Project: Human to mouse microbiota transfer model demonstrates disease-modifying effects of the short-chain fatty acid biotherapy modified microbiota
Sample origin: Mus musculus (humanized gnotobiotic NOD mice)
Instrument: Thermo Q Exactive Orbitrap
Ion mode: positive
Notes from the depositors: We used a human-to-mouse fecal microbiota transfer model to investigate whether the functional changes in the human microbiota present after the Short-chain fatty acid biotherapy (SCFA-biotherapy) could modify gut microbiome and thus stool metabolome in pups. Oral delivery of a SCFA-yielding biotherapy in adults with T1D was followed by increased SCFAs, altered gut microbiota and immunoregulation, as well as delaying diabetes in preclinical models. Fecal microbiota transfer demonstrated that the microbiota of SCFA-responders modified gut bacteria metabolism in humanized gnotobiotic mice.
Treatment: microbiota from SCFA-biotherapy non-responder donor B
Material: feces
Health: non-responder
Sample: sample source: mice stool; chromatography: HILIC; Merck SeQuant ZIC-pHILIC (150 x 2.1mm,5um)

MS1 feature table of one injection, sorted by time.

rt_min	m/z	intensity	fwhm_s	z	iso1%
4.96	444.2139	1.9e6	13	-	-
4.96	452.2403	1.8e6	9	-	-
4.96	343.2115	1.7e6	11	-	-
4.96	309.1817	1.4e6	15	-	-
4.96	406.1982	1.2e6	12	-	-
4.98	359.2293	5.2e6	14	1	37
4.98	358.1982	3.8e6	17	-	-
4.98	535.2768	2.2e6	9	-	-
4.98	380.2646	1.8e6	15	-	-
4.98	298.1479	1.6e6	17	-	-
4.98	442.1981	1.4e6	10	-	-
4.98	287.1976	1.3e6	20	-	-
4.98	409.2210	1.3e6	17	-	-
4.98	423.2243	1.3e6	14	-	-
4.98	409.1977	1.3e6	12	-	-
4.98	401.2408	1.3e6	7	-	-
4.98	300.1801	1.3e6	23	-	-
4.98	237.1491	1.1e6	32	-	-
4.98	438.2258	1.1e6	17	-	-
4.98	363.2383	1.1e6	19	-	-
4.99	320.1631	2.0e6	19	-	-
4.99	416.1714	1.2e6	23	-	-
5.01	326.1735	3.0e6	14	-	-
5.01	365.1718	1.5e6	34	-	-
5.01	275.1610	1.4e6	30	-	-
5.01	468.2541	1.1e6	12	-	-
5.01	504.2649	1.1e6	16	-	-
5.01	396.2135	1.0e6	35	-	-
5.02	347.1609	1.3e6	27	-	-
5.02	307.1302	1.2e6	30	-	-
5.02	245.1504	1.1e6	18	-	-
5.02	404.1828	1.0e6	14	-	-
5.02	442.1665	1.0e6	30	-	-
5.04	307.1518	5.0e6	20	-	-
5.04	318.2032	3.4e6	14	-	-
5.04	269.1504	2.9e6	18	-	-
5.04	369.1655	2.4e6	16	-	-
5.04	323.1604	2.2e6	53	-	-
5.04	389.1709	2.2e6	21	-	-
5.04	318.1673	2.2e6	11	-	-
5.04	325.1397	2.1e6	14	-	-
5.04	204.1237	2.0e6	17	-	-
5.04	389.2023	1.8e6	11	-	-
5.04	232.0975	1.8e6	25	-	-
5.04	395.3007	1.7e6	17	-	-
5.04	437.1940	1.6e6	23	-	-
5.04	318.1826	1.4e6	18	-	-
5.04	491.2480	1.3e6	12	-	-
5.04	431.2153	1.3e6	10	-	-
5.04	266.1390	1.3e6	50	-	-
5.04	393.1670	1.2e6	33	-	-
5.04	435.1788	1.2e6	7	-	-
5.04	379.1876	1.1e6	31	-	-
5.04	418.1503	1.0e6	12	-	-
5.05	240.1235	3.6e6	98	-	-
5.05	408.2134	2.2e6	28	-	-
5.05	319.1416	1.7e6	15	-	-
5.05	518.2615	1.6e6	24	-	-
5.05	340.1875	1.5e6	22	-	-
5.05	403.2092	1.2e6	11	-	-
5.05	384.1649	1.1e6	23	-	-
5.07	448.2217	2.1e6	14	-	-
5.07	359.1815	1.7e6	12	-	-
5.07	394.1972	1.5e6	31	-	-
5.07	330.2032	1.4e6	23	-	-
5.07	375.1892	1.2e6	21	-	-
5.07	391.1545	1.1e6	20	-	-
5.08	335.1611	2.8e6	22	1	30
5.08	257.1501	2.7e6	21	-	-
5.08	242.1139	2.7e6	20	-	-
5.08	479.2138	2.4e6	21	-	-
5.08	222.1131	2.1e6	25	-	-
5.08	209.1179	2.0e6	18	-	-
5.08	423.1785	1.7e6	32	-	-
5.08	296.1616	1.7e6	20	-	-
5.08	329.1506	1.6e6	20	-	-
5.08	314.1725	1.4e6	18	-	-
5.08	303.1923	1.3e6	30	-	-
5.08	194.1182	1.3e6	22	-	-
5.08	420.1662	1.2e6	16	-	-
5.08	291.1462	1.2e6	14	-	-
5.10	279.1353	4.5e6	38	-	-
5.10	239.1393	4.2e6	27	-	-
5.10	239.1499	4.0e6	17	-	-
5.10	450.1764	3.7e6	20	1	32
5.10	256.1761	3.1e6	14	-	-
5.10	288.1931	3.0e6	20	-	-
5.10	353.1709	2.4e6	30	-	-
5.10	362.1235	2.0e6	22	-	-
5.10	339.1549	1.9e6	40	-	-
5.10	363.1555	1.8e6	16	-	-
5.10	360.2134	1.3e6	43	-	-
5.10	274.1767	1.3e6	22	-	-
5.10	379.1023	1.3e6	26	-	-
5.10	373.1411	1.1e6	12	-	-
5.10	501.2457	1.1e6	21	-	-
5.11	355.1868	4.1e6	24	1	26
5.11	322.1274	2.7e6	31	-	-
5.11	243.1341	2.2e6	29	-	-
5.11	409.1648	2.0e6	23	-	-
5.11	334.1288	1.8e6	26	-	-
5.11	378.1186	1.3e6	26	-	-
5.13	249.1271	4.0e6	20	-	-
5.13	400.1391	3.7e6	15	-	-
5.13	308.1478	2.4e6	23	-	-
5.13	261.1449	2.3e6	41	-	-
5.13	294.1333	2.2e6	17	-	-
5.13	378.1960	2.2e6	22	-	-
5.13	350.1231	2.0e6	14	-	-
5.13	367.1508	1.6e6	49	-	-
5.13	348.1447	1.6e6	33	-	-
5.13	338.1597	1.5e6	7	-	-
5.13	432.1665	1.5e6	24	-	-
5.13	232.1548	1.5e6	23	-	-
5.13	277.1189	1.4e6	27	-	-
5.13	421.2098	1.4e6	17	-	-
5.13	361.1403	1.4e6	25	-	-
5.13	427.2198	1.3e6	7	-	-
5.13	305.1502	1.3e6	25	-	-
5.13	406.1496	1.3e6	26	-	-
5.13	312.1581	1.3e6	30	-	-
5.13	329.1147	1.3e6	26	-	-
5.13	306.0981	1.2e6	27	-	-
5.13	246.1238	1.1e6	23	-	-
5.13	468.1867	1.1e6	56	-	-
5.13	274.1077	1.1e6	45	-	-
5.13	343.1308	1.0e6	18	-	-
5.14	210.1130	3.7e6	23	-	-
5.14	306.1342	2.4e6	28	-	-
5.14	309.1573	1.6e6	14	-	-
5.14	394.1499	1.5e6	32	-	-
5.14	381.1636	1.1e6	14	-	-
5.14	344.1322	1.1e6	94	-	-
5.14	376.1397	1.1e6	12	-	-
5.14	215.1395	1.0e6	88	-	-
5.14	304.1185	1.0e6	45	-	-
5.16	240.0694	2.3e6	17	-	-
5.16	212.1497	2.1e6	16	-	-
5.16	240.0871	1.8e6	31	-	-
5.16	283.1289	1.7e6	15	-	-
5.16	320.1129	1.7e6	28	-	-
5.16	208.0975	1.6e6	15	-	-
5.16	295.1294	1.5e6	42	-	-
5.16	381.1669	1.4e6	25	-	-
5.16	381.1176	1.3e6	19	-	-
5.16	264.1233	1.3e6	20	-	-
5.16	319.1273	1.3e6	17	-	-
5.16	206.0840	1.3e6	30	-	-
5.16	378.1548	1.2e6	14	-	-
5.16	365.1434	1.2e6	11	-	-
5.16	300.1574	1.1e6	46	-	-
5.16	303.1352	1.0e6	31	-	-
5.17	281.1501	3.9e6	32	-	-
5.17	280.1178	2.2e6	29	-	-
5.17	364.1385	2.2e6	86	-	-
5.17	272.1612	1.3e6	25	-	-
5.17	405.1661	1.3e6	12	-	-
5.17	144.1022	1.2e6	15	-	-
5.17	284.1494	1.0e6	17	-	-
5.17	310.2745	1.0e6	26	-	-
5.19	184.0610	3.1e6	15	-	-
5.19	377.1708	3.0e6	26	-	-
5.19	269.1749	2.2e6	24	-	-
5.19	300.1926	1.7e6	12	-	-
5.19	337.1399	1.6e6	17	-	-
5.19	316.1389	1.4e6	23	-	-
5.19	229.1820	1.3e6	26	-	-
5.19	171.0656	1.2e6	14	-	-
5.19	273.1239	1.2e6	18	-	-
5.19	433.1987	1.1e6	4	-	-
5.19	356.1338	1.1e6	87	-	-
5.20	255.0856	4.5e6	84	-	-
5.20	241.0713	2.9e6	19	-	-
5.20	333.1446	1.2e6	20	-	-
5.22	188.1287	3.3e6	15	-	-
5.22	256.1182	2.8e6	109	-	-
5.22	282.0973	1.7e6	16	-	-
5.22	556.1568	1.5e6	18	-	-
5.22	254.1143	1.3e6	26	-	-
5.22	224.1285	1.3e6	88	-	-
5.22	314.1586	1.2e6	17	-	-
5.23	285.1455	1.5e6	38	-	-
5.23	392.1864	1.1e6	13	-	-
5.23	148.0972	1.0e6	23	-	-
5.25	238.0715	4.3e6	46	-	-
5.25	226.1078	3.0e6	109	-	-
5.25	325.0918	2.6e6	89	-	-
5.25	345.2128	2.6e6	26	-	-
5.25	282.1331	2.1e6	25	-	-
5.25	304.1877	1.5e6	30	-	-
5.25	346.1289	1.1e6	21	-	-
5.25	301.1766	1.1e6	49	-	-
5.25	265.0975	1.0e6	26	-	-
5.25	276.1811	1.0e6	15	-	-
5.25	508.4006	1.0e6	71	-	-
5.25	411.3292	1.0e6	7	-	-
5.26	311.1604	4.2e6	25	-	-
5.26	455.3526	3.8e6	62	-	-
5.26	237.1239	2.9e6	73	-	-
5.26	338.1225	2.7e6	29	-	-
